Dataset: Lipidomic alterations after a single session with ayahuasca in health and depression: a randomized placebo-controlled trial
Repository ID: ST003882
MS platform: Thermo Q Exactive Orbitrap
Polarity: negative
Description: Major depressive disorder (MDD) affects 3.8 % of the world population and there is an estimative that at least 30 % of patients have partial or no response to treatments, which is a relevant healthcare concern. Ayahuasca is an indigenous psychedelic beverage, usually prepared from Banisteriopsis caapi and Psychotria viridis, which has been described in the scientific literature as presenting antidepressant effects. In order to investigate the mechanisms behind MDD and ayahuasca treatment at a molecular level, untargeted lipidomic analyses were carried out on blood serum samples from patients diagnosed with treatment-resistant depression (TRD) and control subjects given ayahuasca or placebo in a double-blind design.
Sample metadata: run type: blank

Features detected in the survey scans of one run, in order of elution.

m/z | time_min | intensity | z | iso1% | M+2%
331.176 | 8.67 | 1.4e5 | - | - | -
257.103 | 8.67 | 1.2e5 | - | - | -
542.300 | 8.68 | 4.1e5 | - | - | -
304.964 | 8.68 | 2.6e5 | - | - | -
407.294 | 8.68 | 2.5e5 | - | - | -
479.306 | 8.68 | 1.7e5 | - | - | -
269.013 | 8.68 | 1.4e5 | - | - | -
413.221 | 8.68 | 1.3e5 | - | - | -
197.963 | 8.68 | 1.3e5 | - | - | -
465.033 | 8.69 | 4.4e5 | - | - | -
141.011 | 8.69 | 3.5e5 | - | - | -
216.994 | 8.69 | 2.6e5 | - | - | -
203.029 | 8.69 | 2.3e5 | - | - | -
255.124 | 8.69 | 1.7e5 | - | - | -
183.005 | 8.69 | 1.4e5 | - | - | -
449.099 | 8.69 | 1.3e5 | - | - | -
146.025 | 8.70 | 2.3e5 | - | - | -
839.575 | 8.72 | 4.3e5 | - | - | -
855.592 | 8.72 | 4.2e5 | - | - | -
647.512 | 8.72 | 3.9e5 | - | - | -
793.568 | 8.72 | 3.8e5 | - | - | -
116.328 | 8.72 | 3.7e5 | - | - | -
292.946 | 8.72 | 3.6e5 | - | - | -
544.231 | 8.72 | 3.4e5 | 1 | 40 | -
681.302 | 8.72 | 3.3e5 | - | - | -
816.575 | 8.72 | 3.3e5 | - | - | -
841.578 | 8.72 | 3.2e5 | - | - | -
495.442 | 8.72 | 3.2e5 | - | - | -
621.208 | 8.72 | 2.9e5 | - | - | -
525.309 | 8.72 | 2.8e5 | - | - | -
698.329 | 8.72 | 2.6e5 | - | - | -
846.620 | 8.72 | 2.6e5 | - | - | -
588.307 | 8.72 | 2.5e5 | - | - | -
215.129 | 8.72 | 2.3e5 | - | - | -
411.348 | 8.72 | 2.2e5 | - | - | -
243.160 | 8.72 | 1.8e5 | - | - | -
454.292 | 8.73 | 4.3e5 | - | - | -
372.304 | 8.73 | 3.4e5 | - | - | -
387.274 | 8.73 | 2.0e5 | - | - | -
401.219 | 8.73 | 1.9e5 | - | - | -
517.302 | 8.74 | 2.5e5 | - | - | -
561.325 | 8.74 | 1.4e5 | - | - | -
621.299 | 8.75 | 4.4e5 | - | - | -
515.281 | 8.75 | 4.1e5 | - | - | -
545.284 | 8.75 | 3.7e5 | - | - | -
663.529 | 8.75 | 2.7e5 | - | - | -
431.228 | 8.75 | 2.4e5 | - | - | -
689.363 | 8.75 | 2.2e5 | - | - | -
418.326 | 8.75 | 1.7e5 | - | - | -
434.933 | 8.76 | 2.3e5 | - | - | -
633.494 | 8.76 | 2.1e5 | - | - | -
157.050 | 8.76 | 1.6e5 | - | - | -
302.999 | 8.76 | 1.5e5 | - | - | -
242.176 | 8.78 | 3.1e5 | - | - | -
150.002 | 8.78 | 2.9e5 | - | - | -
199.046 | 8.78 | 2.4e5 | - | - | -
625.287 | 8.78 | 2.3e5 | - | - | -
567.224 | 8.78 | 2.2e5 | - | - | -
715.286 | 8.78 | 2.1e5 | - | - | -
853.534 | 8.78 | 2.1e5 | - | - | -
465.234 | 8.78 | 2.0e5 | - | - | -
460.331 | 8.78 | 1.9e5 | - | - | -
354.014 | 8.78 | 1.6e5 | - | - | -
182.989 | 8.78 | 1.3e5 | - | - | -
457.281 | 8.78 | 1.2e5 | - | - | -
141.023 | 8.79 | 3.7e5 | - | - | -
217.014 | 8.79 | 3.4e5 | - | - | -
359.171 | 8.79 | 3.0e5 | - | - | -
123.902 | 8.79 | 1.9e5 | - | - | -
548.297 | 8.79 | 1.8e5 | - | - | -
377.004 | 8.79 | 1.6e5 | - | - | -
387.203 | 8.79 | 1.6e5 | - | - | -
283.191 | 8.79 | 1.5e5 | - | - | -
118.918 | 8.79 | 1.5e5 | - | - | -
173.118 | 8.79 | 1.5e5 | - | - | -
225.113 | 8.79 | 1.4e5 | - | - | -
221.067 | 8.79 | 1.2e5 | - | - | -
116.455 | 8.79 | 1.2e5 | - | - | -
517.266 | 8.80 | 3.9e5 | - | - | -
116.579 | 8.80 | 2.0e5 | - | - | -
199.134 | 8.80 | 1.9e5 | - | - | -
201.077 | 8.80 | 1.9e5 | - | - | -
794.569 | 8.80 | 1.9e5 | - | - | -
605.250 | 8.80 | 1.8e5 | - | - | -
457.998 | 8.80 | 1.5e5 | - | - | -
747.330 | 8.80 | 1.5e5 | - | - | -
480.325 | 8.81 | 4.4e5 | - | - | -
691.560 | 8.81 | 3.7e5 | - | - | -
274.962 | 8.81 | 2.5e5 | - | - | -
580.339 | 8.81 | 2.4e5 | - | - | -
421.300 | 8.81 | 2.3e5 | - | - | -
691.338 | 8.81 | 2.3e5 | - | - | -
126.987 | 8.81 | 2.1e5 | - | - | -
532.287 | 8.81 | 2.1e5 | - | - | -
330.893 | 8.81 | 2.1e5 | - | - | -
466.048 | 8.81 | 1.8e5 | - | - | -
217.108 | 8.81 | 1.8e5 | - | - | -
336.964 | 8.81 | 1.7e5 | - | - | -
433.316 | 8.81 | 1.7e5 | - | - | -
394.981 | 8.81 | 1.4e5 | - | - | -
445.268 | 8.82 | 2.7e5 | - | - | -
412.896 | 8.82 | 2.5e5 | - | - | -
637.304 | 8.82 | 2.4e5 | - | - | -
693.301 | 8.82 | 2.4e5 | - | - | -
369.301 | 8.82 | 2.3e5 | - | - | -
116.204 | 8.82 | 2.1e5 | - | - | -
852.611 | 8.82 | 1.9e5 | - | - | -
597.217 | 8.82 | 1.8e5 | - | - | -
300.081 | 8.82 | 1.5e5 | - | - | -
466.576 | 8.84 | 2.2e5 | - | - | -
146.025 | 8.84 | 1.9e5 | - | - | -
336.910 | 8.84 | 1.8e5 | - | - | -
375.203 | 8.84 | 1.8e5 | - | - | -
446.261 | 8.84 | 1.7e5 | - | - | -
389.218 | 8.84 | 1.7e5 | - | - | -
200.945 | 8.84 | 1.3e5 | - | - | -
548.315 | 8.85 | 2.9e5 | - | - | -
803.263 | 8.85 | 2.2e5 | - | - | -
341.196 | 8.85 | 1.7e5 | - | - | -
227.092 | 8.85 | 1.5e5 | - | - | -
216.992 | 8.86 | 4.3e5 | - | - | -
441.018 | 8.86 | 2.5e5 | - | - | -
301.011 | 8.86 | 2.2e5 | - | - | -
264.160 | 8.86 | 2.0e5 | - | - | -
510.353 | 8.86 | 2.0e5 | - | - | -
176.981 | 8.86 | 1.8e5 | - | - | -
271.228 | 8.86 | 1.6e5 | - | - | -
327.254 | 8.86 | 1.3e5 | - | - | -
158.127 | 8.87 | 4.3e5 | - | - | -
495.318 | 8.87 | 1.9e5 | - | - | -
283.192 | 8.87 | 1.8e5 | - | - | -
257.103 | 8.87 | 1.6e5 | - | - | -
356.965 | 8.87 | 1.5e5 | - | - | -
200.174 | 8.87 | 1.5e5 | - | - | -
366.270 | 8.88 | 2.3e5 | - | - | -
197.963 | 8.88 | 1.8e5 | - | - | -
547.295 | 8.90 | 3.4e5 | - | - | -
345.155 | 8.91 | 2.2e5 | - | - | -
298.156 | 8.91 | 2.2e5 | - | - | -
245.103 | 8.91 | 1.8e5 | - | - | -
158.989 | 8.91 | 1.3e5 | - | - | -
127.996 | 8.91 | 1.2e5 | - | - | -
676.292 | 8.92 | 3.8e5 | - | - | -
141.011 | 8.92 | 3.3e5 | - | - | -
694.248 | 8.92 | 2.7e5 | - | - | -
465.410 | 8.92 | 2.3e5 | - | - | -
664.321 | 8.92 | 1.9e5 | - | - | -
762.585 | 8.92 | 1.5e5 | - | - | -
116.921 | 8.92 | 1.3e5 | - | - | -
686.569 | 8.93 | 2.8e5 | - | - | -
379.252 | 8.93 | 2.7e5 | - | - | -
285.271 | 8.93 | 2.5e5 | - | - | -
360.017 | 8.93 | 2.1e5 | - | - | -
273.135 | 8.93 | 1.8e5 | - | - | -
551.343 | 8.93 | 1.5e5 | - | - | -
581.516 | 8.93 | 1.2e5 | - | - | -
816.576 | 8.94 | 2.3e5 | - | - | -
271.119 | 8.94 | 2.3e5 | - | - | -
588.307 | 8.94 | 2.1e5 | - | - | -
375.166 | 8.94 | 1.7e5 | - | - | -
194.989 | 8.94 | 1.6e5 | - | - | -
141.012 | 8.96 | 2.3e5 | - | - | -
766.288 | 8.96 | 2.0e5 | - | - | -
375.203 | 8.96 | 1.7e5 | - | - | -
378.059 | 8.96 | 1.4e5 | - | - | -
563.275 | 8.97 | 4.3e5 | - | - | -
603.306 | 8.97 | 2.3e5 | - | - | -
239.129 | 8.97 | 2.2e5 | - | - | -
473.282 | 8.97 | 1.8e5 | - | - | -
431.228 | 8.97 | 1.6e5 | - | - | -
229.108 | 8.97 | 1.6e5 | - | - | -
168.030 | 8.97 | 1.2e5 | - | - | -
689.363 | 8.98 | 2.9e5 | - | - | -
826.597 | 8.98 | 2.8e5 | - | - | -
517.280 | 8.98 | 2.0e5 | - | - | -
217.088 | 8.98 | 2.0e5 | - | - | -
148.970 | 8.98 | 1.7e5 | - | - | -
317.197 | 8.98 | 1.6e5 | - | - | -
393.171 | 8.98 | 1.6e5 | - | - | -
187.134 | 8.98 | 1.1e5 | - | - | -
328.959 | 8.99 | 1.8e5 | - | - | -
259.155 | 8.99 | 1.7e5 | - | - | -
343.176 | 8.99 | 1.5e5 | - | - | -
449.099 | 8.99 | 1.4e5 | - | - | -
565.268 | 9.00 | 2.7e5 | - | - | -
345.192 | 9.00 | 1.8e5 | - | - | -
298.157 | 9.00 | 1.8e5 | - | - | -
224.993 | 9.00 | 1.7e5 | - | - | -
529.269 | 9.00 | 1.6e5 | - | - | -
200.945 | 9.00 | 1.5e5 | - | - | -
118.918 | 9.00 | 1.2e5 | - | - | -
137.027 | 9.02 | 4.0e5 | - | - | -
463.328 | 9.02 | 3.0e5 | - | - | -
852.611 | 9.02 | 2.1e5 | - | - | -
370.869 | 9.02 | 1.9e5 | - | - | -
149.061 | 9.02 | 1.4e5 | - | - | -
484.265 | 9.03 | 3.7e5 | - | - | -
466.039 | 9.03 | 2.7e5 | - | - | -
519.349 | 9.03 | 2.6e5 | - | - | -
357.192 | 9.03 | 2.4e5 | - | - | -
123.902 | 9.03 | 2.1e5 | - | - | -
345.155 | 9.03 | 1.8e5 | - | - | -
215.010 | 9.03 | 1.7e5 | - | - | -
616.272 | 9.04 | 3.4e5 | - | - | -
693.301 | 9.04 | 2.9e5 | - | - | -
113.061 | 9.04 | 2.5e5 | - | - | -
437.025 | 9.04 | 2.4e5 | - | - | -
761.580 | 9.04 | 2.3e5 | - | - | -
203.030 | 9.04 | 2.3e5 | - | - | -
287.045 | 9.04 | 2.3e5 | - | - | -
485.214 | 9.04 | 2.2e5 | - | - | -
470.310 | 9.04 | 2.0e5 | - | - | -
564.277 | 9.04 | 1.8e5 | - | - | -
535.386 | 9.04 | 1.4e5 | - | - | -
216.993 | 9.05 | 4.3e5 | - | - | -
465.361 | 9.05 | 3.8e5 | - | - | -
466.265 | 9.05 | 2.7e5 | - | - | -
116.080 | 9.05 | 2.1e5 | - | - | -
227.165 | 9.05 | 2.0e5 | - | - | -
215.129 | 9.05 | 1.9e5 | - | - | -
364.985 | 9.05 | 1.7e5 | - | - | -
112.982 | 9.05 | 1.7e5 | - | - | -
257.103 | 9.05 | 1.7e5 | - | - | -
256.946 | 9.05 | 1.6e5 | - | - | -
141.092 | 9.05 | 1.6e5 | - | - | -
597.218 | 9.06 | 2.2e5 | - | - | -
621.262 | 9.06 | 2.1e5 | - | - | -
228.045 | 9.06 | 1.9e5 | - | - | -
341.196 | 9.06 | 1.8e5 | - | - | -
356.965 | 9.06 | 1.6e5 | - | - | -
619.324 | 9.06 | 1.5e5 | - | - | -
407.293 | 9.08 | 2.6e5 | - | - | -
695.247 | 9.08 | 2.1e5 | - | - | -
457.998 | 9.08 | 1.3e5 | - | - | -
311.902 | 9.08 | 1.1e5 | - | - | -
465.568 | 9.09 | 4.5e5 | - | - | -
151.040 | 9.09 | 2.9e5 | - | - | -
586.334 | 9.09 | 2.8e5 | - | - | -
127.997 | 9.09 | 2.0e5 | - | - | -
127.076 | 9.10 | 1.7e5 | - | - | -
359.208 | 9.10 | 1.6e5 | - | - | -
495.345 | 9.11 | 2.5e5 | - | - | -
174.992 | 9.11 | 2.4e5 | - | - | -
224.023 | 9.11 | 1.7e5 | - | - | -
245.997 | 9.11 | 1.6e5 | - | - | -
846.620 | 9.12 | 1.8e5 | - | - | -
300.082 | 9.12 | 1.7e5 | - | - | -
245.103 | 9.12 | 1.7e5 | - | - | -
596.279 | 9.12 | 1.4e5 | - | - | -
248.080 | 9.14 | 2.0e5 | - | - | -
457.244 | 9.14 | 1.4e5 | - | - | -
314.915 | 9.14 | 1.3e5 | - | - | -
579.535 | 9.15 | 2.7e5 | - | - | -
445.268 | 9.15 | 2.6e5 | - | - | -
637.306 | 9.15 | 2.3e5 | - | - | -
519.349 | 9.15 | 1.5e5 | - | - | -
465.584 | 9.16 | 2.8e5 | - | - | -
408.286 | 9.16 | 2.2e5 | - | - | -
125.097 | 9.16 | 1.9e5 | - | - | -
473.282 | 9.16 | 1.6e5 | - | - | -
375.166 | 9.16 | 1.5e5 | - | - | -
558.303 | 9.16 | 1.3e5 | - | - | -
466.337 | 9.17 | 3.7e5 | - | - | -
203.030 | 9.17 | 2.9e5 | - | - | -
549.295 | 9.17 | 2.1e5 | - | - | -
532.287 | 9.17 | 2.0e5 | - | - | -
201.077 | 9.17 | 1.8e5 | - | - | -
448.998 | 9.17 | 1.6e5 | - | - | -
315.181 | 9.17 | 1.5e5 | - | - | -
677.290 | 9.17 | 1.4e5 | - | - | -
327.145 | 9.17 | 1.4e5 | - | - | -
301.078 | 9.17 | 1.4e5 | - | - | -
537.487 | 9.17 | 1.3e5 | - | - | -
418.344 | 9.17 | 1.2e5 | - | - | -
285.207 | 9.18 | 2.3e5 | - | - | -
264.161 | 9.18 | 2.2e5 | - | - | -
259.155 | 9.18 | 1.7e5 | - | - | -
508.480 | 9.18 | 1.7e5 | - | - | -
466.041 | 9.18 | 1.5e5 | - | - | -
378.985 | 9.18 | 1.3e5 | - | - | -
197.309 | 9.18 | 1.0e5 | - | - | -
381.374 | 9.19 | 3.0e5 | - | - | -
203.991 | 9.19 | 2.6e5 | - | - | -
460.330 | 9.19 | 2.6e5 | - | - | -
391.316 | 9.19 | 2.5e5 | - | - | -
180.067 | 9.19 | 2.1e5 | - | - | -
403.197 | 9.19 | 2.1e5 | - | - | -
217.088 | 9.19 | 2.0e5 | - | - | -
200.174 | 9.19 | 1.9e5 | - | - | -
407.265 | 9.19 | 1.6e5 | - | - | -
227.129 | 9.19 | 1.6e5 | - | - | -
509.316 | 9.19 | 1.5e5 | - | - | -
183.103 | 9.21 | 2.7e5 | - | - | -
694.248 | 9.21 | 2.0e5 | - | - | -
126.905 | 9.21 | 1.9e5 | - | - | -
567.224 | 9.21 | 1.6e5 | - | - | -
327.254 | 9.21 | 1.3e5 | - | - | -
199.098 | 9.22 | 2.6e5 | - | - | -
588.307 | 9.22 | 2.3e5 | - | - | -
522.239 | 9.22 | 2.1e5 | - | - | -
279.039 | 9.22 | 1.7e5 | - | - | -
241.181 | 9.22 | 1.5e5 | - | - | -
445.243 | 9.22 | 1.4e5 | - | - | -
301.165 | 9.22 | 1.4e5 | - | - | -
137.027 | 9.23 | 4.5e5 | - | - | -
156.998 | 9.23 | 1.8e5 | - | - | -
767.286 | 9.24 | 2.0e5 | - | - | -
418.913 | 9.24 | 1.7e5 | - | - | -
387.329 | 9.24 | 1.7e5 | - | - | -
361.187 | 9.24 | 1.5e5 | - | - | -
264.946 | 9.24 | 1.5e5 | - | - | -
186.114 | 9.24 | 1.4e5 | - | - | -
178.095 | 9.24 | 1.1e5 | - | - | -
331.176 | 9.25 | 2.1e5 | - | - | -
196.994 | 9.25 | 1.5e5 | - | - | -
336.910 | 9.25 | 1.3e5 | - | - | -
597.218 | 9.27 | 1.8e5 | - | - | -
457.281 | 9.27 | 1.6e5 | - | - | -
141.062 | 9.27 | 1.6e5 | - | - | -
465.576 | 9.28 | 3.1e5 | - | - | -
787.597 | 9.28 | 2.8e5 | - | - | -
686.568 | 9.28 | 2.4e5 | - | - | -
461.240 | 9.28 | 1.5e5 | - | - | -
234.976 | 9.28 | 1.5e5 | - | - | -
411.348 | 9.28 | 1.3e5 | - | - | -
495.338 | 9.29 | 3.5e5 | - | - | -
377.004 | 9.29 | 2.7e5 | - | - | -
866.584 | 9.29 | 2.5e5 | - | - | -
603.307 | 9.29 | 2.3e5 | - | - | -
681.302 | 9.29 | 2.2e5 | - | - | -
336.964 | 9.29 | 1.9e5 | - | - | -
343.176 | 9.29 | 1.6e5 | - | - | -
359.208 | 9.29 | 1.3e5 | - | - | -
842.591 | 9.29 | 1.3e5 | - | - | -
397.332 | 9.29 | 1.1e5 | - | - | -
588.307 | 9.30 | 2.3e5 | - | - | -
548.300 | 9.30 | 2.2e5 | - | - | -
234.158 | 9.30 | 1.9e5 | - | - | -
512.327 | 9.30 | 1.7e5 | - | - | -
684.597 | 9.30 | 1.4e5 | - | - | -
225.113 | 9.30 | 1.3e5 | - | - | -
479.306 | 9.30 | 1.3e5 | - | - | -
465.254 | 9.31 | 2.5e5 | - | - | -
465.034 | 9.31 | 2.0e5 | - | - | -
802.265 | 9.31 | 1.7e5 | - | - | -
415.198 | 9.31 | 1.6e5 | - | - | -
280.974 | 9.31 | 1.6e5 | - | - | -
257.176 | 9.31 | 9.9e4 | - | - | -
255.949 | 9.33 | 2.2e5 | - | - | -
615.523 | 9.33 | 1.6e5 | - | - | -
495.318 | 9.33 | 1.3e5 | - | - | -
871.626 | 9.34 | 1.9e5 | - | - | -
496.341 | 9.34 | 1.8e5 | - | - | -
257.103 | 9.34 | 1.5e5 | - | - | -
568.353 | 9.34 | 1.5e5 | - | - | -
224.023 | 9.34 | 1.2e5 | - | - | -
475.254 | 9.34 | 1.1e5 | - | - | -
141.011 | 9.35 | 3.0e5 | - | - | -
642.542 | 9.35 | 2.1e5 | - | - | -
216.918 | 9.35 | 2.0e5 | - | - | -
215.010 | 9.35 | 2.0e5 | - | - | -
341.196 | 9.35 | 1.5e5 | - | - | -
403.197 | 9.35 | 1.3e5 | - | - | -
345.228 | 9.35 | 1.1e5 | - | - | -
319.034 | 9.36 | 2.5e5 | - | - | -
643.355 | 9.36 | 2.1e5 | - | - | -
155.108 | 9.36 | 1.3e5 | - | - | -
519.348 | 9.36 | 1.2e5 | - | - | -
371.208 | 9.39 | 1.7e5 | - | - | -
156.998 | 9.39 | 1.7e5 | - | - | -
301.078 | 9.39 | 1.4e5 | - | - | -
393.171 | 9.39 | 1.2e5 | - | - | -
127.040 | 9.39 | 1.2e5 | - | - | -
892.607 | 9.40 | 3.6e5 | - | - | -
141.023 | 9.40 | 3.0e5 | - | - | -
868.607 | 9.40 | 1.8e5 | - | - | -
597.349 | 9.40 | 1.7e5 | - | - | -
118.918 | 9.40 | 1.3e5 | - | - | -
465.583 | 9.41 | 1.8e5 | - | - | -
217.017 | 9.41 | 1.8e5 | - | - | -
269.013 | 9.41 | 1.5e5 | - | - | -
638.307 | 9.41 | 1.4e5 | - | - | -
229.045 | 9.41 | 1.2e5 | - | - | -
264.946 | 9.42 | 1.6e5 | - | - | -
157.050 | 9.42 | 1.5e5 | - | - | -
112.002 | 9.42 | 1.4e5 | - | - | -
282.252 | 9.42 | 1.1e5 | - | - | -
433.316 | 9.43 | 1.5e5 | - | - | -
141.024 | 9.43 | 1.1e5 | - | - | -
387.330 | 9.45 | 1.8e5 | - | - | -
259.119 | 9.45 | 1.5e5 | - | - | -
419.265 | 9.45 | 1.1e5 | - | - | -
209.067 | 9.45 | 1.0e5 | - | - | -
473.384 | 9.46 | 3.8e5 | - | - | -
431.030 | 9.46 | 1.8e5 | - | - | -
122.033 | 9.46 | 1.5e5 | - | - | -
765.341 | 9.46 | 1.2e5 | - | - | -
217.014 | 9.47 | 4.1e5 | - | - | -
471.290 | 9.47 | 3.1e5 | - | - | -
665.583 | 9.47 | 1.8e5 | - | - | -
